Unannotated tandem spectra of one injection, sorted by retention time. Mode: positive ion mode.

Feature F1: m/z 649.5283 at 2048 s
95.081   16
129.065   14
130.041   12
130.167   15
133.087   13
255.240   17
269.267   13
283.262   15
284.332   12
296.207   12
301.274   25
307.150   15
309.281   29
310.283   11
312.337   11
323.161   13
331.216   13
371.223   11
398.338   12
410.367   12
431.334   11
441.248   15
497.271   17
534.382   12
614.598   13
616.591   12
646.516   50
647.454   100

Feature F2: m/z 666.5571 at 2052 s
101.061   10
109.109   11
145.118   25
281.215   9
283.319   9
289.243   53
290.235   18
298.232   9
311.294   22
312.351   10
359.269   13
361.298   18
433.342   11
434.497   10
439.419   8
465.334   12
491.430   11
529.361   9
532.373   10
547.342   11
561.436   12
600.488   9
649.555   10
649.714   9
650.531   18
658.903   10
663.475   30
664.564   100

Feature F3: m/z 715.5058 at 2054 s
89.055   2
113.055   2
117.091   2
125.091   3
271.146   2
283.261   4
295.238   2
380.289   4
391.231   2
396.361   2
399.274   2
407.296   4
416.852   2
430.677   2
443.348   2
539.407   2
561.409   2
573.399   6
575.405   3
576.383   2
629.230   2
679.415   2
683.520   2
699.520   5
712.564   2
713.551   38
713.805   3
715.514   100

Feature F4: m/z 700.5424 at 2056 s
311.301   1
499.354   5
500.371   1
503.305   1
540.471   2
559.371   2
573.415   2
622.412   1
683.525   3
685.522   3
697.607   2
698.568   2
698.861   1
700.541   100

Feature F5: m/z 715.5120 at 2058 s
117.095   1
119.079   1
147.072   1
275.235   1
291.229   3
292.234   1
294.208   1
341.335   1
344.724   1
345.299   2
349.903   1
369.361   2
370.275   1
379.295   2
402.354   1
407.315   1
442.324   1
573.399   10
574.386   1
620.294   1
625.653   1
681.562   1
682.537   1
699.539   4
700.550   1
712.671   2
713.556   41
715.517   100

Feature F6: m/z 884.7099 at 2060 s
271.230   26
341.334   100
341.740   21
347.177   25
354.812   33
369.330   40
386.366   27
399.373   18
412.834   46
417.390   21
464.014   28
471.186   31
488.251   22
504.385   19
513.427   21
592.525   29
599.437   19
602.432   23
619.442   32
649.542   25
698.566   18
728.443   33
741.689   18
744.529   20
757.588   19
811.615   26
833.680   19
871.539   25

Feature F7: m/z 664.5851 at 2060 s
99.041   25
123.075   29
145.121   58
273.211   33
302.722   29
303.162   29
329.236   47
335.274   31
341.229   31
341.347   40
399.369   51
433.382   26
436.336   34
465.336   100
477.350   29
533.300   25
541.371   31
559.406   24
564.510   25
582.258   31
600.490   24
613.303   25
636.399   25
645.790   24
647.549   46
648.556   40
661.475   81
662.612   90

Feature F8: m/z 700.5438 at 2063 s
311.311   1
447.264   1
499.356   4
540.469   1
559.383   2
573.384   2
683.530   2
685.519   1
697.580   3
698.612   1
698.822   1
699.034   1
700.542   100

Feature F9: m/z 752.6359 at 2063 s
95.083   2
97.071   1
109.102   1
117.086   2
123.112   1
227.214   1
241.216   2
254.134   1
283.304   2
285.217   1
309.230   1
311.334   1
341.323   1
352.297   1
356.797   1
369.369   3
370.366   1
370.800   1
467.373   1
553.403   2
735.615   3
736.612   1
748.499   1
749.417   1
749.595   1
750.593   1
751.126   1
752.625   100

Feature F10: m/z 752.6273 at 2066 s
95.081   2
109.103   2
111.120   1
283.283   1
284.301   1
291.215   1
311.321   2
312.351   1
331.216   1
341.339   3
369.367   3
385.319   1
385.810   1
399.362   1
400.378   1
487.308   1
509.351   1
515.484   1
553.386   1
554.383   1
603.504   1
735.612   2
736.625   1
749.538   2
750.002   1
750.541   2
751.078   2
752.625   100

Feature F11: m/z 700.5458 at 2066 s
133.084   2
309.285   1
499.355   3
540.465   2
559.390   3
574.401   2
622.403   1
683.534   2
684.524   2
685.518   5
686.523   2
687.507   2
695.444   1
697.565   3
698.540   3
698.796   2
700.540   100

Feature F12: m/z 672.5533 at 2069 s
98.069   4
105.060   5
121.063   5
279.193   5
283.258   14
291.237   4
312.235   5
328.196   4
369.374   13
387.116   4
397.249   4
400.312   4
420.342   4
427.421   6
459.269   10
461.301   4
507.270   5
529.377   46
530.374   12
530.565   4
564.276   4
611.500   6
640.532   6
655.515   42
656.509   10
669.521   79
669.721   6
670.530   100

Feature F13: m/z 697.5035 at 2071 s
115.072   4
117.090   3
227.202   4
273.194   4
291.217   3
302.208   5
309.288   8
311.316   4
331.202   6
370.364   3
389.250   5
429.315   4
447.283   4
448.301   4
499.355   6
503.322   6
505.339   6
528.231   3
563.375   9
621.423   15
622.394   3
677.531   7
679.480   5
683.520   6
693.478   4
694.580   78
694.989   3
695.581   100

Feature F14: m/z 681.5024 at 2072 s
102.121   22
109.107   20
113.058   21
149.100   21
281.176   22
287.214   25
297.314   20
299.788   20
312.659   23
313.753   23
333.202   27
341.347   91
346.246   23
369.371   26
370.373   26
384.143   25
413.289   21
421.230   40
421.829   22
444.298   21
463.249   29
518.310   24
663.434   24
665.520   25
667.529   45
668.542   30
678.562   49
679.507   100

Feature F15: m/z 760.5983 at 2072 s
272.195   10
293.186   4
311.333   18
312.281   4
341.329   5
342.678   4
349.197   6
369.372   16
371.090   8
371.233   6
396.279   4
397.858   4
407.305   4
411.332   4
422.801   4
427.407   10
428.406   6
491.298   5
547.341   6
563.356   5
617.414   17
682.544   4
743.567   14
744.571   11
757.586   54
758.224   4
758.584   76
760.596   100

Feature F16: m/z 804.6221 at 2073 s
103.073   13
121.059   19
125.127   12
133.088   14
267.138   17
283.307   48
338.796   13
341.339   46
342.335   15
349.261   22
352.252   13
369.378   43
386.370   15
420.855   18
427.407   14
442.205   13
485.271   20
505.324   13
530.383   14
559.194   13
591.499   14
631.528   14
661.440   26
662.455   19
787.592   35
788.604   46
789.571   28
804.624   100

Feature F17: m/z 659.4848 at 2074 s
115.092   44
117.090   63
133.089   59
267.278   37
297.185   48
297.310   37
307.256   36
327.208   84
335.255   36
336.265   70
336.748   48
341.335   80
342.338   72
354.219   43
375.314   40
415.271   49
476.433   38
491.419   48
515.372   66
516.341   83
517.432   58
529.385   72
535.440   54
618.987   40
639.353   39
641.499   60
656.523   41
657.510   100

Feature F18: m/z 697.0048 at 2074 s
117.092   7
119.090   6
273.191   15
291.215   12
302.712   9
309.280   6
310.272   6
311.308   6
313.195   5
331.207   12
364.318   6
371.246   7
389.259   7
407.306   10
441.353   6
445.264   8
447.286   12
505.357   8
545.352   5
563.377   12
621.402   7
651.550   5
679.455   10
679.604   6
681.501   5
683.519   11
688.503   5
694.580   100

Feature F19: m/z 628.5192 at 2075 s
147.073   7
271.220   9
307.148   8
327.202   12
328.161   7
335.250   10
357.318   9
359.192   20
379.301   9
380.291   8
385.295   9
396.276   10
415.270   25
418.260   9
451.337   9
462.238   9
467.331   8
485.346   100
486.347   33
487.383   7
500.345   7
533.179   7
535.745   7
579.341   10
611.483   30
611.629   13
625.494   30
626.516   23

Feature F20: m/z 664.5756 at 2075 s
95.079   3
103.079   2
109.101   2
123.114   2
137.134   1
227.188   3
254.134   2
282.713   2
283.176   3
284.280   1
301.273   3
325.262   3
327.214   2
341.258   3
342.330   2
377.221   4
451.312   2
465.345   11
466.358   6
467.370   2
513.362   2
647.532   2
648.574   3
661.444   2
661.956   2
662.503   1
662.661   4
664.570   100

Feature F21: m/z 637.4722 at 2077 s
111.040   30
123.133   20
297.306   42
300.116   20
310.218   23
311.199   22
314.217   26
322.253   23
333.197   26
336.253   32
341.342   22
342.355   19
353.198   25
370.251   20
377.219   32
381.362   23
387.148   22
393.189   25
401.251   21
417.258   20
482.355   50
487.334   19
614.339   26
623.499   65
624.522   21
634.470   97
635.460   100
635.756   35

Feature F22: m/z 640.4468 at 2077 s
118.124   32
133.095   31
267.058   33
274.191   40
283.161   48
290.731   42
309.206   31
312.287   32
314.234   83
320.755   34
328.197   32
341.244   60
341.328   36
350.178   33
385.375   59
419.224   37
463.230   33
483.775   31
595.490   41
614.323   42
623.531   100
624.492   33
626.499   51
628.949   32
637.366   35
637.955   35
638.504   63
638.684   32

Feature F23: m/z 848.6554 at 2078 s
109.101   52
283.296   55
310.293   44
324.780   59
331.284   55
341.329   100
366.281   66
369.361   41
371.339   42
399.325   100
424.311   69
445.122   38
458.451   46
473.162   38
501.217   44
515.466   38
539.410   55
540.404   52
580.323   49
581.324   56
650.579   42
653.532   41
707.531   44
714.528   72
769.506   48
804.407   42
832.624   75
834.591   56

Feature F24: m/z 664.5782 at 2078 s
95.082   14
109.102   34
117.088   16
123.132   22
133.083   34
142.175   12
227.197   20
283.177   24
301.270   14
315.302   23
336.275   12
358.764   12
359.276   25
377.343   20
385.189   16
429.281   14
457.357   12
465.340   100
466.359   37
467.322   25
509.821   15
543.387   18
603.319   13
647.554   67
658.361   13
661.460   44
662.478   33
662.662   20

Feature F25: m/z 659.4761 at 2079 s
117.084   20
130.166   23
276.172   23
283.167   27
297.311   41
323.202   18
333.184   26
341.341   21
371.220   20
385.390   27
397.254   41
403.391   21
423.351   27
424.367   22
449.774   26
459.285   29
460.268   36
491.271   20
515.364   67
529.383   50
530.376   22
593.479   19
613.313   22
640.539   27
643.482   23
651.724   19
656.539   55
657.497   100

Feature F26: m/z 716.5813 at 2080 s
95.081   11
130.152   9
283.291   15
291.234   10
296.188   6
301.235   5
311.284   6
324.245   6
335.244   6
341.335   6
369.386   9
391.743   5
447.262   10
503.301   11
538.109   6
539.439   5
573.397   100
574.404   41
575.417   12
681.071   6
699.530   64
700.552   13
701.539   12
713.546   78
713.746   9
714.554   92
714.827   6
714.982   5

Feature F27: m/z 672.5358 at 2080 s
117.093   9
121.117   4
283.263   5
291.236   9
301.203   5
312.353   4
314.242   5
327.107   4
336.249   4
338.326   9
341.326   6
369.358   5
403.239   19
404.222   5
417.358   9
434.086   5
459.295   5
469.325   4
515.357   6
516.357   5
529.371   84
530.381   23
531.399   6
595.488   4
655.515   51
656.521   21
669.519   91
670.527   100

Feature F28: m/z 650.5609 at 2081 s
109.102   4
130.149   3
133.081   2
149.098   2
227.208   3
228.763   2
282.741   2
309.276   9
310.276   2
311.291   2
312.127   6
341.336   2
359.293   3
360.277   3
430.313   3
431.322   2
462.297   2
465.329   5
589.284   2
603.926   2
608.422   3
617.519   3
633.508   5
634.418   2
637.493   3
647.622   5
648.486   3
650.554   100

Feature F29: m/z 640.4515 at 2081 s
109.092   11
147.061   13
276.151   12
294.164   12
299.057   17
312.784   13
327.196   13
333.177   18
336.252   23
341.343   42
355.066   22
355.798   14
358.762   13
371.215   16
372.102   16
375.195   14
385.365   27
386.369   11
387.227   11
396.335   13
421.226   16
486.344   12
621.475   15
623.512   50
624.513   15
637.455   41
638.526   100
638.935   15

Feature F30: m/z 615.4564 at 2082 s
117.074   14
130.148   23
134.083   14
273.718   16
277.895   15
280.154   19
314.316   23
336.260   18
341.335   29
359.213   20
372.164   16
385.382   19
397.254   14
398.224   19
411.416   14
415.259   63
456.319   14
472.319   26
473.335   17
480.810   20
486.336   18
538.521   14
597.465   38
600.440   16
612.628   16
613.428   43
613.536   42
615.449   100

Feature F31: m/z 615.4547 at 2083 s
254.149   22
276.161   24
277.167   24
291.131   20
316.745   20
320.698   21
327.222   25
341.347   44
342.339   24
353.214   28
358.268   21
375.217   24
387.395   23
397.278   22
411.350   25
415.253   68
421.233   24
443.297   33
460.281   27
471.330   32
483.781   22
595.478   51
596.481   31
597.450   22
598.492   24
612.526   22
613.459   71
615.452   100

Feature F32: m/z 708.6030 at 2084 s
107.089   1
111.112   1
133.079   1
227.193   3
241.223   1
258.198   1
283.221   1
283.323   1
305.731   1
313.746   1
315.289   1
324.230   1
333.277   1
353.196   1
359.279   1
368.766   1
369.360   2
403.338   1
411.344   1
421.235   1
427.413   1
500.382   1
509.370   3
510.378   2
691.544   2
705.513   4
706.488   2
708.595   100

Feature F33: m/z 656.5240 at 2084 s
639.513   100
653.558   34
654.525   33

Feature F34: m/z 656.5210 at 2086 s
429.314   1
455.345   3
459.280   2
639.502   1
653.551   2
654.541   2
656.515   100

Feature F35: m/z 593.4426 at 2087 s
91.051   28
133.083   22
272.191   27
276.146   26
286.248   24
292.229   28
309.318   28
310.244   22
331.282   45
333.171   23
341.331   34
347.167   28
351.241   23
353.242   44
356.320   25
372.223   22
385.359   48
397.241   33
419.205   34
421.322   22
450.280   27
545.328   26
579.469   63
580.480   29
590.433   100
590.559   53
591.437   85

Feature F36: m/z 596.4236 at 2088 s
101.057   11
102.087   12
112.116   22
121.062   14
133.090   12
178.101   11
262.206   18
289.184   15
311.320   14
333.185   13
341.347   17
377.206   14
385.346   12
400.312   18
415.248   31
441.297   12
451.878   13
456.815   11
485.333   18
494.866   11
501.413   15
544.401   12
561.527   14
569.309   22
578.399   14
579.496   29
593.588   18
594.599   100

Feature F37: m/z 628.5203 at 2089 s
107.039   2
109.105   2
119.052   3
120.051   3
121.061   5
122.065   3
291.223   8
292.241   2
299.736   2
303.246   3
312.214   2
312.892   2
359.205   21
360.209   3
360.315   3
365.273   2
415.246   4
467.400   3
485.347   100
486.349   27
495.365   3
499.370   3
611.494   16
612.485   18
625.517   12
626.494   10
626.692   3
628.528   22

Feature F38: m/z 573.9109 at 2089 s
133.079   42
268.202   57
290.191   35
293.290   38
297.334   35
317.391   32
323.238   34
336.234   34
341.371   33
346.238   37
353.198   35
371.149   42
373.127   36
379.329   32
399.246   33
419.228   53
421.272   44
422.159   35
428.753   57
432.266   35
439.756   44
447.354   38
471.149   44
481.296   33
539.377   49
543.490   52
571.460   100
571.582   86

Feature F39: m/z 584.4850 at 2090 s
106.068   4
121.071   4
133.086   9
275.121   4
306.167   6
309.911   6
311.187   4
315.180   64
316.188   5
326.189   4
365.260   5
371.210   7
386.274   5
404.304   5
415.314   5
419.156   4
423.354   4
424.324   4
441.320   100
442.338   20
448.332   7
455.323   5
527.340   5
567.450   5
568.451   8
574.926   5
581.591   12
582.592   32

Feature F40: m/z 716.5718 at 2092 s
133.084   2
135.079   1
273.226   1
283.286   1
291.235   3
335.257   2
341.342   3
369.364   1
371.162   1
379.291   1
403.365   1
417.363   2
418.365   2
423.305   1
447.260   8
529.368   2
559.396   1
573.396   48
574.400   16
575.409   3
581.379   2
699.543   27
700.550   9
701.540   3
709.466   3
713.551   23
714.553   35
716.563   100

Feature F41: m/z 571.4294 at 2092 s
102.133   28
117.138   31
133.087   46
292.227   27
303.201   29
309.189   58
328.196   41
333.274   30
338.203   27
341.342   36
371.221   100
375.237   29
377.221   53
414.274   27
415.261   34
437.408   33
499.362   39
508.418   34
510.413   31
529.361   35
531.468   31
547.338   64
552.441   46
555.449   47
564.369   26
568.577   73
569.429   49
569.579   46

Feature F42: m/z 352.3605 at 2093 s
102.085   25
217.176   11
237.155   9
254.198   13
264.190   10
269.023   3
269.137   6
269.956   4
270.281   100
271.277   25
281.841   4
287.118   13
294.118   10
305.112   7
319.854   5
320.110   3
322.240   5
323.174   10
324.260   12
327.193   5
336.166   13
336.274   7
337.999   5
350.249   20
350.416   15

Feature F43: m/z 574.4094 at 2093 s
95.071   36
105.067   82
184.118   40
270.220   45
276.150   61
283.271   37
288.211   42
289.226   40
305.163   42
331.176   35
341.343   69
369.265   42
377.306   35
405.390   32
415.249   42
432.364   36
466.412   32
475.387   36
499.489   33
513.414   32
525.244   39
533.362   41
536.462   35
557.454   41
569.311   40
571.465   80
572.517   100

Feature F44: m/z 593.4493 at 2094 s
107.044   30
130.165   26
155.059   22
287.170   32
314.766   25
320.283   27
327.205   45
327.343   29
345.171   23
371.214   27
387.389   24
396.325   23
412.339   23
422.238   25
429.186   30
435.198   26
441.310   23
463.249   23
503.254   23
504.289   27
521.500   33
575.488   34
576.546   25
579.497   43
580.466   30
590.440   100
590.558   74
591.424   31

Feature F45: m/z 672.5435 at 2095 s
121.065   6
133.079   2
149.095   2
273.226   2
291.242   3
292.229   2
297.283   3
335.256   2
385.223   2
403.228   22
404.229   8
417.362   3
418.371   2
423.301   3
461.289   2
485.357   3
486.350   2
515.347   3
529.375   100
530.378   32
531.377   9
548.391   3
655.508   40
656.520   17
657.521   4
660.298   2
669.526   25
670.526   31

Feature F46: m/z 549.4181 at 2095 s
118.092   11
130.155   17
159.057   13
177.151   12
178.121   10
261.134   14
279.173   13
296.317   17
297.168   12
297.294   12
298.345   100
333.190   21
336.266   11
338.228   14
341.353   14
346.244   11
385.384   24
410.125   11
421.248   13
433.276   12
449.212   11
488.388   11
492.330   13
525.301   11
535.460   15
546.479   33
547.382   25
547.534   21

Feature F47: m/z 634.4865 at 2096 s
91.048   26
101.068   29
107.083   74
111.036   52
130.160   34
142.051   28
271.146   27
281.257   28
282.285   34
287.134   23
309.272   30
311.305   32
327.203   28
335.297   32
359.274   46
377.329   32
378.303   24
382.191   30
484.370   30
500.329   24
582.359   25
611.581   32
612.579   24
617.422   68
631.350   26
631.597   30
632.595   100
632.905   37

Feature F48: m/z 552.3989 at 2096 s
89.054   2
95.083   2
103.044   2
130.158   3
133.090   3
283.174   7
298.348   16
300.291   3
309.225   3
334.183   2
343.299   2
371.230   3
377.208   4
386.357   2
391.192   2
467.538   2
469.399   2
481.255   2
517.446   5
525.293   2
529.634   3
535.490   2
549.322   2
549.521   6
550.618   100

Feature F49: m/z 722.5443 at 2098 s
109.121   4
111.044   3
113.054   3
117.086   3
272.175   5
276.151   3
283.282   4
288.157   3
290.179   3
303.147   3
311.339   4
312.313   4
327.262   4
340.274   4
341.335   5
369.357   5
411.355   4
425.303   3
427.399   6
469.319   3
505.349   4
507.387   3
523.378   8
595.372   4
719.562   5
720.600   6
720.919   3
722.540   100

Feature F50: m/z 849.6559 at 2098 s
89.054   68
274.272   48
276.325   55
307.252   46
339.231   59
341.314   58
349.706   68
369.740   75
372.117   100
373.102   54
395.289   52
414.833   75
418.370   70
429.313   52
439.322   59
465.338   54
484.035   56
516.476   59
579.129   55
582.391   55
591.451   54
595.491   52
597.314   54
598.458   51
659.482   54
767.477   63
772.608   46
799.487   54

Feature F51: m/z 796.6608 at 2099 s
111.111   4
227.194   3
291.315   4
312.320   4
313.303   4
317.203   4
331.217   5
341.336   8
344.226   3
364.310   4
369.378   3
398.340   4
405.320   3
428.460   3
437.949   3
445.328   4
447.284   4
465.355   4
482.384   7
486.442   4
503.837   4
540.420   5
555.442   4
628.881   4
631.540   5
648.437   3
773.570   3
796.652   100

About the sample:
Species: Streptomyces
Mass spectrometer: micrOTOF-Q II
Preparation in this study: Cultivation in A1 liquid medium, ethyl acetate extraction, LC-MS on micrOTOF-Q II.
Material: bacterial culture extract
Method: micrOTOF-Q II
Strain: BRB-033
Medium: A1 liquid medium
Extract: ethyl acetate
Dataset: Marine Bacteria from Sao / Brazil
Tags: Marine, Bacteria
